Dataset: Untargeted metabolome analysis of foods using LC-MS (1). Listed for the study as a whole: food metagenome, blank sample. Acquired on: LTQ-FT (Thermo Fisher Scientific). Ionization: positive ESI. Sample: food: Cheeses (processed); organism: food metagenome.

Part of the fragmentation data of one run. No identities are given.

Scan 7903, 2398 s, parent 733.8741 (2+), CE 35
ms2 = {244.1245: 2086, 245.0783: 591, 409.3099: 274, 604.2287: 1038, 605.0754: 441, 612.9077: 560, 652.5842: 328, 653.2059: 742, 661.6476: 1080, 717.8368: 327, 725.9013: 1775, 726.6193: 448, 963.6523: 285, 964.6409: 546, 965.6964: 391, 1024.6713: 308, 1059.5109: 609, 1060.6570: 1222, 1061.6541: 930, 1111.6323: 397, 1112.7482: 298, 1206.7577: 945, 1207.6833: 883, 1208.6271: 533, 1223.6799: 1863, 1224.6608: 10000, 1225.7079: 8931, 1226.6473: 2104}

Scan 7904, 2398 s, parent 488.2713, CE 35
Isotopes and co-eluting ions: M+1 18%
ms2 = {244.0547: 1348, 245.1582: 1031, 246.1734: 353, 311.0494: 864, 312.1779: 1036, 339.0455: 6665, 340.0919: 7104, 357.2220: 3540, 358.1609: 3401, 407.4368: 299, 408.2898: 472, 424.0913: 517, 425.1230: 1317, 435.3032: 428, 436.3291: 638, 452.2100: 1876, 453.2019: 6001, 454.3252: 1714, 470.3358: 6108, 471.1945: 10000, 472.3102: 1093}

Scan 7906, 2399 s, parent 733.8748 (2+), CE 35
ms2 = {244.1176: 1818, 245.2574: 284, 408.1461: 266, 598.7912: 275, 603.6946: 1009, 604.5432: 676, 612.5269: 523, 651.9639: 278, 660.9167: 491, 661.8701: 442, 716.9914: 233, 724.8768: 658, 725.6109: 1490, 909.5093: 311, 910.4958: 207, 963.5144: 268, 1059.6476: 1104, 1060.6562: 856, 1110.6165: 404, 1111.6678: 435, 1205.5752: 235, 1206.7330: 601, 1207.7310: 335, 1208.8162: 241, 1223.6809: 10000, 1224.6870: 6904, 1225.6866: 1941, 1226.7299: 489}

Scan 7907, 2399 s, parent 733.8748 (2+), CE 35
ms2 = {244.1277: 1797, 245.0874: 349, 408.2476: 262, 604.1990: 1245, 605.0375: 668, 612.9307: 562, 648.2203: 263, 652.6046: 364, 661.5484: 1365, 662.5250: 251, 717.1887: 391, 725.8186: 1542, 726.5790: 712, 773.5746: 266, 910.5830: 310, 964.5977: 318, 1059.6464: 463, 1060.6263: 1404, 1061.6493: 1053, 1062.7247: 270, 1111.6504: 524, 1206.6780: 702, 1207.6458: 677, 1208.6284: 657, 1223.9128: 3013, 1224.7255: 9741, 1225.6659: 10000, 1226.7582: 1769}

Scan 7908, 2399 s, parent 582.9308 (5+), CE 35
ms2 = {313.1628: 627, 431.8592: 428, 469.4487: 479, 494.2593: 411, 520.6897: 729, 526.5432: 1451, 547.8196: 388, 549.9562: 1022, 550.8041: 373, 555.0618: 1071, 600.2538: 417, 611.6697: 580, 620.7130: 1037, 646.4275: 878, 647.2343: 492, 650.6987: 10000, 651.6617: 398, 680.4182: 366, 687.4531: 2371, 701.6136: 782, 734.1028: 399, 739.7017: 2935, 777.5252: 803, 867.2047: 858, 1892.4460: 458, 1960.7963: 372, 1980.5983: 419, 1995.9496: 674}

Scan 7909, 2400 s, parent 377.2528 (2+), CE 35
ms2 = {129.0449: 981, 129.9658: 367, 147.0979: 382, 197.0967: 230, 242.2325: 476, 253.0756: 262, 260.2309: 774, 265.3000: 559, 288.2784: 351, 347.5450: 582, 368.5807: 1005, 398.4198: 1395, 399.3483: 840, 416.3498: 3296, 417.4657: 804, 466.4128: 269, 494.4157: 6387, 495.3549: 1803, 511.4876: 425, 512.4654: 428, 529.5096: 582, 579.4025: 2043, 580.5353: 743, 607.4206: 10000, 608.5532: 3567, 624.7829: 881, 625.5245: 3621, 626.5689: 1172}

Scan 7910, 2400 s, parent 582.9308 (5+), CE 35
ms2 = {313.2155: 469, 431.7406: 478, 469.3922: 667, 519.4033: 344, 520.7257: 620, 526.6424: 876, 550.2047: 1238, 555.1489: 1426, 572.0606: 345, 600.4388: 330, 611.8109: 920, 620.6718: 1005, 646.7280: 1840, 650.7579: 10000, 658.6625: 551, 680.3630: 407, 683.3411: 393, 687.4760: 2629, 733.9280: 348, 739.7181: 2634, 777.4795: 841, 867.1475: 359, 1911.1217: 1355, 1926.0627: 475, 1938.9202: 483, 1946.6996: 869, 1962.4003: 409, 1987.6158: 478}

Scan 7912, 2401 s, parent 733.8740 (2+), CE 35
ms2 = {244.1311: 1667, 245.1802: 419, 604.1708: 1003, 605.0385: 527, 612.9193: 419, 652.6887: 525, 653.4125: 347, 661.2630: 362, 662.0059: 577, 717.6180: 505, 725.8404: 1287, 726.5944: 616, 964.6041: 355, 965.6733: 278, 1059.6759: 255, 1060.6284: 970, 1061.6494: 882, 1062.6909: 383, 1111.4845: 345, 1206.7522: 419, 1207.6891: 814, 1208.6724: 580, 1209.6423: 300, 1223.7583: 1182, 1224.7384: 6328, 1225.6752: 10000, 1226.6819: 2649, 1227.7521: 353}

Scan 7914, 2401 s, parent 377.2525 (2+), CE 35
ms2 = {129.0921: 998, 147.0374: 521, 197.1177: 376, 242.1668: 620, 247.6905: 292, 253.2332: 267, 260.1523: 674, 265.1556: 854, 265.8166: 325, 288.2827: 426, 347.6178: 267, 368.5701: 885, 398.4090: 1583, 399.4443: 588, 416.4246: 2805, 417.4022: 412, 494.3741: 5713, 495.3958: 1178, 511.5337: 360, 512.4324: 434, 529.5140: 509, 579.4277: 2139, 580.4996: 674, 607.4285: 10000, 608.4976: 2715, 624.6559: 408, 625.5496: 3494, 626.6453: 980}

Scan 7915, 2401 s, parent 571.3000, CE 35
ms2 = {235.0786: 327, 245.0625: 599, 263.0781: 662, 439.9786: 10000, 440.9102: 260, 507.1835: 478, 509.8435: 383}

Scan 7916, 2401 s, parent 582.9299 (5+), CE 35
ms2 = {431.9077: 607, 437.4535: 413, 469.4201: 565, 519.4468: 726, 520.6432: 423, 526.6934: 1122, 533.5331: 489, 550.0588: 1836, 555.0347: 1511, 572.2363: 528, 600.4289: 550, 611.6988: 552, 620.7724: 1383, 646.7543: 1602, 647.6304: 698, 650.7906: 10000, 658.6712: 793, 687.5008: 1718, 701.8489: 549, 739.8450: 2322, 777.4248: 459, 1920.8668: 615, 1937.0870: 905, 1954.1482: 547, 1983.0670: 1815, 1988.9008: 426, 1994.7443: 502, 1997.9119: 1420}

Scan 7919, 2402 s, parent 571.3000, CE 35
ms2 = {235.1655: 227, 245.0553: 486, 263.1057: 659, 439.9936: 10000, 507.1756: 567, 509.6060: 266, 521.2327: 206}

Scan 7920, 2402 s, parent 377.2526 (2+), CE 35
ms2 = {129.0394: 1036, 130.0782: 336, 147.0628: 533, 197.0618: 378, 242.2034: 586, 256.4101: 340, 260.1683: 921, 265.1451: 610, 265.7531: 336, 368.5917: 1203, 398.4005: 1385, 399.4711: 873, 416.4697: 3103, 417.4432: 586, 472.3176: 220, 477.2446: 255, 494.3714: 5991, 495.4306: 1350, 511.4849: 432, 512.4521: 450, 529.5030: 973, 579.4565: 2153, 580.4627: 340, 607.4133: 10000, 608.5610: 3276, 624.7441: 729, 625.5816: 3396, 626.5969: 980}

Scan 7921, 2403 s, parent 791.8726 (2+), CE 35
ms2 = {263.1415: 1853, 364.3402: 505, 382.3776: 671, 555.0908: 812, 563.8112: 1891, 586.1913: 1188, 621.4835: 1855, 626.4062: 623, 641.5103: 2251, 642.5574: 652, 646.9000: 903, 652.3581: 618, 661.0377: 2761, 699.1038: 929, 718.3975: 911, 756.5462: 964, 774.5087: 900, 775.5146: 514, 783.1592: 773, 867.6480: 514, 884.5782: 927, 1165.6343: 666, 1183.5361: 2581, 1184.6238: 963, 1292.6270: 616, 1302.5964: 640, 1320.6681: 10000, 1321.6902: 4138}

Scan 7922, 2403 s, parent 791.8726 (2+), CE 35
ms2 = {263.0856: 1459, 499.7288: 701, 555.0076: 1005, 564.0959: 3167, 586.2684: 1571, 621.3840: 811, 622.2183: 694, 641.4951: 2096, 642.5056: 1147, 647.0409: 1511, 661.1423: 3738, 699.2598: 714, 756.4473: 941, 773.9379: 618, 774.6181: 983, 782.9252: 737, 783.7735: 623, 864.5047: 748, 867.6224: 690, 884.4363: 866, 942.3950: 727, 997.6370: 622, 1165.5907: 877, 1183.6191: 2460, 1184.5736: 1300, 1320.6123: 10000, 1321.6835: 6523, 1322.7123: 1301}

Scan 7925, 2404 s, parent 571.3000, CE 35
ms2 = {235.1818: 282, 245.1706: 450, 263.0713: 630, 440.0237: 10000, 507.2235: 457, 509.7126: 355, 521.5588: 222}

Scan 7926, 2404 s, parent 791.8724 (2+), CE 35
ms2 = {263.1366: 1365, 364.2869: 690, 382.3281: 461, 457.1743: 922, 554.9294: 610, 563.9116: 1864, 586.0828: 955, 621.4535: 1186, 641.4448: 1896, 642.4645: 441, 647.1061: 1042, 661.0264: 3494, 699.2071: 990, 709.6830: 749, 718.7701: 880, 756.4448: 1326, 846.5916: 499, 864.6321: 549, 867.5349: 466, 884.4696: 605, 997.6219: 777, 1165.5634: 945, 1183.5560: 2312, 1184.6233: 1201, 1292.5878: 651, 1302.6248: 442, 1320.6387: 10000, 1321.7216: 4568}

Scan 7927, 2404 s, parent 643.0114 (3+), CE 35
ms2 = {275.0331: 320, 292.0644: 774, 546.2098: 227, 579.0154: 465, 615.5847: 214, 626.0223: 358, 627.2426: 294, 631.7390: 4417, 635.5699: 518, 685.1533: 563, 790.2856: 1885, 791.0737: 266, 810.2580: 750, 818.5999: 9868, 819.2337: 10000, 820.2598: 551, 874.3249: 203, 1903.1229: 349, 1923.2424: 376}

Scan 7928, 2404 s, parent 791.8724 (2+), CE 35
ms2 = {263.1825: 1399, 400.2996: 568, 457.2573: 612, 555.2192: 830, 564.0704: 2615, 586.1594: 1768, 587.2454: 531, 621.3939: 682, 622.2037: 551, 641.4495: 2410, 642.5493: 628, 647.0924: 1021, 661.2458: 3699, 699.1669: 1108, 718.6393: 1053, 756.5197: 1193, 783.2254: 1187, 864.5496: 713, 867.4579: 619, 884.5865: 777, 997.5793: 667, 1165.6764: 784, 1183.6034: 2184, 1184.7417: 1182, 1302.7489: 556, 1320.6642: 10000, 1321.6647: 5176, 1322.6383: 1542}

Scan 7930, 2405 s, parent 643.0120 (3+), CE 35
ms2 = {275.0989: 231, 292.1968: 523, 522.0297: 224, 631.7148: 2817, 635.3000: 311, 685.1877: 225, 790.3141: 1002, 810.3188: 340, 818.7947: 10000, 819.7121: 1467}

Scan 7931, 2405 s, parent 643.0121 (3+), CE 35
ms2 = {275.0290: 260, 292.1804: 434, 579.0922: 303, 631.6265: 2891, 635.4053: 280, 685.1342: 361, 790.2745: 1166, 809.8863: 243, 818.7628: 10000, 819.7580: 453, 1910.9084: 387}

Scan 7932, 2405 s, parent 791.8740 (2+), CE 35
ms2 = {263.1417: 1569, 364.2623: 626, 382.4294: 516, 457.0586: 511, 555.0172: 1289, 563.8715: 2147, 586.2171: 1649, 621.4807: 638, 641.4553: 2433, 646.8533: 877, 660.9484: 2703, 699.1605: 1152, 718.5712: 1244, 756.5735: 1075, 769.2250: 725, 783.2363: 1100, 864.5693: 556, 867.5406: 557, 884.4794: 502, 942.3144: 604, 997.5742: 865, 998.7413: 473, 1165.6113: 684, 1166.6628: 510, 1183.5026: 1857, 1184.6282: 933, 1320.6483: 10000, 1321.7054: 4456}

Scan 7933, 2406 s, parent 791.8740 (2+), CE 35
ms2 = {263.2262: 1339, 364.3241: 615, 457.2032: 546, 554.7816: 557, 564.1162: 2400, 586.1677: 1130, 621.3319: 538, 622.2740: 563, 641.4562: 2401, 642.4546: 685, 647.2196: 842, 661.0726: 3296, 699.1732: 958, 709.5595: 676, 718.5339: 908, 756.4827: 786, 782.8981: 590, 783.6407: 583, 867.6224: 577, 884.5220: 707, 942.3508: 522, 997.6868: 820, 1165.4823: 612, 1183.5464: 2222, 1184.5859: 1132, 1320.6183: 10000, 1321.6493: 5815, 1322.7091: 1464}

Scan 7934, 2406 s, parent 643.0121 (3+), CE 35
ms2 = {292.1538: 623, 631.8331: 3098, 635.5609: 585, 684.9573: 266, 685.6560: 204, 790.3104: 1342, 791.2704: 369, 810.2372: 521, 818.8074: 10000, 819.7822: 2637}

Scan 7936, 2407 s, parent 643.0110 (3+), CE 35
ms2 = {275.1675: 422, 292.1916: 840, 521.9879: 371, 527.2577: 244, 579.0123: 380, 583.1570: 251, 592.3226: 213, 627.2060: 361, 631.7505: 4211, 635.6157: 585, 685.1331: 562, 790.3434: 1648, 810.0577: 432, 810.8261: 383, 818.5546: 9551, 819.2352: 10000, 820.3209: 399, 873.9817: 201, 1895.9006: 268, 1916.4791: 461}

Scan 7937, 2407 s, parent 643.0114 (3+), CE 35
ms2 = {292.1634: 447, 631.6172: 2295, 685.0828: 349, 790.2328: 1020, 810.0514: 295, 818.7675: 10000, 819.8304: 411}

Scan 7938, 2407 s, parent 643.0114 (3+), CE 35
ms2 = {275.1747: 351, 292.0922: 1089, 527.3547: 202, 579.2629: 321, 626.9156: 239, 631.6639: 3374, 632.2850: 1714, 635.3992: 541, 636.0551: 304, 685.2656: 426, 790.2651: 1532, 791.1110: 381, 810.0272: 526, 810.8321: 404, 818.5828: 9482, 819.2327: 10000, 820.1984: 1395, 874.2837: 340, 1859.4542: 487, 1892.3597: 484}

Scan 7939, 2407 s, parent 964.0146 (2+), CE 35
ms2 = {627.5156: 2920, 644.4971: 7485, 790.1348: 2854, 809.9180: 3513, 810.5555: 2371, 818.5013: 6406, 819.1406: 7378, 868.5302: 2683, 885.4863: 2098, 889.6321: 2966, 898.3079: 5068, 907.1157: 2124, 938.3738: 2605, 946.5378: 5063, 947.2670: 10000, 955.7644: 9272, 1025.5923: 2529, 1042.6199: 9365, 1043.6924: 4255, 1139.5256: 2421, 1156.7087: 7803, 1157.7219: 3425, 1252.7373: 2264, 1269.7172: 5610, 1270.7056: 3782, 1283.4889: 4351, 1284.5365: 2515, 1368.8278: 2083}

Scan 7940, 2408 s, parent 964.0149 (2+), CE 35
ms2 = {379.0436: 1202, 478.2519: 1478, 627.4971: 2346, 644.5042: 4617, 790.1441: 2299, 810.0146: 2356, 818.7104: 8667, 868.4794: 1974, 885.5351: 1606, 889.0532: 1426, 898.3327: 4375, 907.1906: 1805, 937.9102: 1608, 946.8245: 10000, 947.7304: 1685, 955.4929: 3047, 1025.6299: 2028, 1042.5925: 9209, 1043.6240: 2820, 1139.5586: 2041, 1156.6221: 5732, 1157.6256: 2367, 1252.5883: 2260, 1269.7208: 6094, 1270.8850: 2566, 1283.5375: 4116, 1284.6941: 1439, 1368.7629: 1737}

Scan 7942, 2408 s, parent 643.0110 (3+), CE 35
ms2 = {292.1939: 494, 579.1036: 239, 627.1461: 224, 631.6709: 2534, 635.4730: 353, 685.1300: 296, 790.2471: 1012, 809.9007: 357, 818.7690: 10000, 819.8793: 262}

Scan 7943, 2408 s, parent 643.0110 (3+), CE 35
ms2 = {275.2052: 265, 292.1165: 491, 522.1428: 247, 631.8218: 2935, 635.6777: 711, 685.2584: 333, 790.3229: 875, 791.3008: 266, 810.3325: 346, 818.8214: 10000, 819.7684: 2269, 874.2211: 310, 1847.2200: 217}

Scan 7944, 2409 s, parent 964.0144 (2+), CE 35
ms2 = {478.3649: 1188, 627.5325: 1389, 644.4734: 4565, 645.4474: 1056, 790.2282: 1978, 810.0192: 1962, 818.8351: 6870, 868.6236: 1527, 885.5853: 1089, 889.4081: 2491, 898.3066: 3225, 907.0032: 1338, 946.9260: 10000, 947.7913: 2255, 955.5323: 4299, 956.2982: 1582, 1025.6503: 2063, 1042.5889: 6147, 1043.6410: 2517, 1139.6125: 1357, 1156.6985: 4690, 1157.7095: 2491, 1269.7208: 3682, 1270.7534: 1741, 1283.6136: 3289, 1284.6586: 1704, 1368.8336: 1292, 1369.6534: 1046}

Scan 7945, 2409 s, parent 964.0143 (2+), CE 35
ms2 = {478.2672: 1530, 627.4694: 1830, 644.4982: 5005, 790.0828: 2277, 810.2489: 3040, 818.7380: 10000, 868.5395: 2539, 885.5657: 1630, 889.2202: 2280, 898.3391: 4324, 945.9294: 1714, 946.8840: 9912, 947.6640: 2371, 955.5750: 2522, 1025.7004: 1655, 1042.6580: 8472, 1043.5986: 2832, 1139.6309: 2651, 1156.7161: 6733, 1157.7054: 2041, 1252.7777: 2010, 1269.7419: 4895, 1270.7849: 1617, 1283.5793: 4492, 1284.6460: 1532, 1368.8470: 2070, 1369.9216: 1259, 1635.9294: 1238}

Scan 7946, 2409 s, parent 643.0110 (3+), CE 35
ms2 = {275.1247: 235, 292.0829: 748, 522.1219: 220, 631.8784: 3423, 635.7440: 603, 685.1567: 357, 789.9847: 386, 790.7464: 1155, 809.9487: 287, 810.7886: 258, 818.8466: 10000, 819.7267: 4153, 820.9599: 233, 874.3724: 247}

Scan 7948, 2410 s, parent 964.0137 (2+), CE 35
ms2 = {478.3272: 1595, 627.4787: 2303, 644.4731: 7749, 809.9364: 2646, 810.7557: 2107, 818.8486: 10000, 868.4337: 2203, 885.3743: 1803, 889.2042: 3162, 898.0576: 2122, 898.7642: 3279, 907.2499: 3066, 946.9996: 8018, 947.7117: 5269, 955.5866: 5244, 956.2834: 1600, 1025.7271: 1606, 1042.6389: 9312, 1043.6324: 4419, 1139.6785: 2429, 1156.6740: 7217, 1157.6484: 3125, 1269.7845: 5400, 1270.7368: 3374, 1283.6144: 5298, 1284.6613: 2859, 1368.8167: 2080, 1369.9114: 1584}

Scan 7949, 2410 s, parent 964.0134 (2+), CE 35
ms2 = {627.5629: 2024, 644.4912: 5806, 771.4323: 1197, 790.0383: 1498, 810.0943: 4019, 818.6992: 10000, 868.5680: 1740, 885.4336: 1761, 889.0049: 1570, 889.6937: 1692, 898.1160: 3179, 907.1186: 1262, 938.2814: 2568, 946.5534: 4580, 947.2193: 7202, 955.4721: 1632, 1025.5737: 2310, 1042.6556: 8770, 1043.7346: 2649, 1139.5323: 2588, 1156.6825: 7275, 1157.7637: 1860, 1252.7747: 1749, 1269.7803: 5913, 1270.8420: 1572, 1283.5946: 4800, 1368.8867: 2491, 1867.6954: 1627}

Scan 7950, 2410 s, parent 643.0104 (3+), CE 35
ms2 = {275.0322: 219, 292.1671: 735, 579.3049: 254, 631.4249: 605, 632.0745: 3169, 635.6434: 557, 790.3932: 1108, 791.2767: 259, 810.4216: 298, 818.9050: 10000, 819.6543: 2573, 820.3202: 1415, 1887.3602: 285}

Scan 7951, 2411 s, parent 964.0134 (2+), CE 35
ms2 = {627.4365: 1864, 644.4549: 4326, 645.5839: 1151, 790.3016: 1893, 809.9843: 1616, 810.7769: 2074, 818.7789: 7007, 819.7167: 1425, 868.5675: 1532, 889.8284: 1448, 898.2704: 2922, 907.1398: 1240, 946.9227: 5923, 947.7241: 4541, 955.7966: 10000, 1025.7013: 1704, 1042.6184: 5537, 1043.6204: 3445, 1139.7417: 1398, 1156.6899: 4497, 1157.6646: 2527, 1252.7610: 1125, 1269.7603: 2937, 1270.7958: 2368, 1283.5171: 2617, 1284.6044: 2408, 1368.7964: 1403, 1369.8680: 1134}

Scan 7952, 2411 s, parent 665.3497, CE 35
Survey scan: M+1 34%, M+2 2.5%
ms2 = {240.0537: 2155, 242.1129: 787, 243.1868: 608, 249.1174: 591, 258.0619: 1002, 260.1665: 1377, 277.0659: 1498, 354.2999: 323, 371.1390: 2139, 372.2206: 512, 389.0759: 2396, 406.0745: 1881, 423.3224: 490, 499.3932: 302, 501.1680: 537, 506.2928: 432, 516.4061: 738, 517.2374: 828, 519.2950: 242, 534.2355: 10000, 602.2040: 354, 619.3527: 685, 620.3218: 662, 622.4808: 253, 629.5886: 378, 630.4500: 1707, 647.3079: 4939, 648.3515: 2749}

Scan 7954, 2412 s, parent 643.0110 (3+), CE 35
ms2 = {275.0973: 215, 292.1144: 496, 626.0352: 205, 631.6988: 2057, 632.3032: 1024, 635.7432: 571, 685.2071: 275, 790.3360: 968, 791.3095: 290, 810.2906: 442, 818.8942: 10000, 819.8392: 2988}

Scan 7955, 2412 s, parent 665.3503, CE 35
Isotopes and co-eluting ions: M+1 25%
ms2 = {240.0907: 1963, 242.1922: 610, 243.0854: 758, 249.1373: 472, 258.1180: 748, 260.1683: 1569, 277.0387: 1600, 353.1575: 237, 354.1857: 364, 371.2151: 2411, 372.3314: 516, 389.2326: 2489, 406.2090: 1923, 423.1838: 704, 501.3315: 274, 506.1931: 450, 516.2405: 624, 517.2396: 795, 534.2406: 10000, 602.2560: 287, 612.2984: 265, 619.3669: 753, 620.3878: 516, 622.6445: 656, 629.3101: 557, 630.4028: 1906, 647.3815: 5068, 648.3917: 1989}

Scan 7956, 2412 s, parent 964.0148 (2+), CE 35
ms2 = {627.4752: 2615, 644.5526: 6514, 645.5457: 1947, 790.2759: 1901, 810.2661: 2676, 818.5735: 6064, 819.1887: 5601, 868.5125: 1906, 885.3826: 1908, 889.1724: 3030, 898.3635: 3987, 899.1520: 2063, 946.8831: 10000, 947.6970: 5952, 955.4963: 7051, 956.1141: 3486, 1025.5348: 2019, 1042.6077: 7183, 1043.6439: 5215, 1139.4399: 2491, 1156.6758: 5718, 1157.7676: 3257, 1269.7139: 5088, 1270.6960: 3381, 1283.5638: 4507, 1284.5646: 3462, 1368.7260: 1915, 1905.7474: 1824}

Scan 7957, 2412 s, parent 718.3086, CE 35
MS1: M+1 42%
ms2 = {245.1066: 8569, 283.1774: 451, 311.1189: 1514, 408.2694: 10000, 429.3054: 605, 445.2607: 491, 472.2303: 842, 473.4697: 2954, 474.3407: 2341, 489.1584: 3635, 490.2784: 7349, 491.3457: 1436, 555.5712: 384, 560.3635: 522, 561.3221: 1064, 569.5071: 555, 571.3267: 825, 576.9695: 345, 603.7328: 2452, 604.5063: 914, 625.9307: 335, 631.3843: 616, 653.1365: 436, 668.3337: 1761, 669.1916: 831, 699.3411: 1238, 700.3564: 1960, 707.3549: 442}

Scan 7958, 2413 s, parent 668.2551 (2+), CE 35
ms2 = {412.2026: 211, 476.3648: 283, 504.6347: 249, 511.3591: 219, 525.3537: 443, 535.3319: 301, 536.3207: 717, 544.9337: 224, 553.8063: 804, 561.5987: 280, 570.4454: 918, 582.3320: 409, 601.6109: 210, 602.7289: 471, 610.6187: 1987, 611.5262: 230, 619.4398: 10000, 620.8322: 227, 645.4642: 326, 649.3514: 575, 650.2157: 307, 656.2650: 402, 659.4868: 223, 817.3425: 312, 826.3268: 724, 886.3776: 211, 1024.5837: 301, 1049.4471: 248}

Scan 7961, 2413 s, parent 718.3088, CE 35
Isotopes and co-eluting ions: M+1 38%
ms2 = {245.1609: 10000, 246.1978: 521, 261.1229: 383, 283.1314: 587, 311.1295: 1254, 341.2735: 340, 408.2202: 8701, 429.1793: 1287, 445.2900: 473, 472.3422: 812, 473.4255: 2319, 474.2427: 3750, 489.4081: 3416, 490.2720: 5317, 491.3058: 775, 543.1596: 353, 561.3117: 817, 570.2220: 406, 571.2448: 1392, 585.8189: 414, 603.7322: 2876, 604.4669: 1062, 617.4094: 352, 668.5394: 2778, 669.4751: 420, 699.3546: 851, 700.2260: 1233, 705.4584: 423}

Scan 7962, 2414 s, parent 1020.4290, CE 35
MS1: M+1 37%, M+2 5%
ms2 = {511.2690: 587, 526.1409: 280, 591.2646: 266, 609.2753: 745, 622.3178: 425, 640.3613: 3394, 689.2690: 480, 704.4076: 238, 705.3663: 245, 706.5135: 231, 707.2412: 573, 722.3351: 1100, 723.4072: 1335, 724.5415: 239, 738.3898: 2312, 741.4473: 6919, 803.3779: 424, 820.3217: 1016, 821.3242: 1361, 838.8416: 334, 839.4515: 1489, 886.4640: 455, 904.3964: 2705, 905.5653: 258, 922.4547: 10000, 984.4094: 435, 1002.3435: 6948, 1003.5569: 803}

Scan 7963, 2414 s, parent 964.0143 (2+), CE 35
ms2 = {627.5446: 2205, 644.5482: 5557, 645.4471: 1957, 810.0264: 2313, 818.8024: 8916, 819.7344: 2147, 868.4975: 1750, 889.3701: 1912, 890.1832: 1656, 898.2881: 4104, 907.2924: 2147, 946.8901: 7983, 947.7537: 5527, 955.7781: 10000, 1025.6761: 1892, 1042.6376: 7148, 1043.6667: 4578, 1139.6825: 1982, 1156.7498: 6025, 1157.7136: 2847, 1269.7290: 4016, 1270.7517: 3230, 1283.5826: 4219, 1284.5706: 2416, 1368.8309: 2001, 1369.7883: 1766, 1847.7372: 2323, 1913.1891: 2651}

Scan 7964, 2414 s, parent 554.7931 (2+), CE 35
ms2 = {263.1266: 2457, 264.1946: 400, 353.1379: 304, 364.2809: 200, 382.3442: 339, 400.1654: 370, 423.6531: 209, 433.9105: 344, 434.6731: 223, 468.2186: 496, 472.3749: 329, 481.5373: 2061, 513.3242: 375, 531.8453: 553, 532.4703: 319, 545.9738: 667, 546.7524: 225, 641.4678: 1154, 642.5358: 323, 691.5335: 632, 709.4748: 782, 756.4598: 626, 818.5208: 596, 846.5473: 10000, 847.6001: 3389}

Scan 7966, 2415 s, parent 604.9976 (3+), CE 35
ms2 = {292.1412: 638, 578.5939: 325, 593.7012: 1946, 733.0139: 645, 733.7410: 392, 761.8080: 10000, 762.6776: 1477, 763.4780: 235, 816.9650: 207, 817.6573: 255}

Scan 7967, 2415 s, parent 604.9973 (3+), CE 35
ms2 = {292.1699: 541, 578.6871: 432, 593.6461: 1965, 733.1924: 667, 761.7447: 10000, 762.8169: 363, 817.1396: 285}

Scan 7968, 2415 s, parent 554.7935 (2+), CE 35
ms2 = {263.2076: 2815, 264.2003: 354, 353.1602: 339, 382.2204: 477, 400.1541: 457, 409.8890: 308, 424.0147: 520, 434.2083: 457, 468.3969: 377, 472.5430: 415, 481.3724: 1354, 482.0280: 530, 513.3342: 252, 532.0325: 1048, 546.0480: 1517, 596.1548: 267, 641.4971: 1343, 691.4873: 815, 692.6040: 243, 709.5103: 644, 756.4322: 555, 818.5594: 584, 828.4213: 246, 846.5604: 10000, 847.6002: 3928}
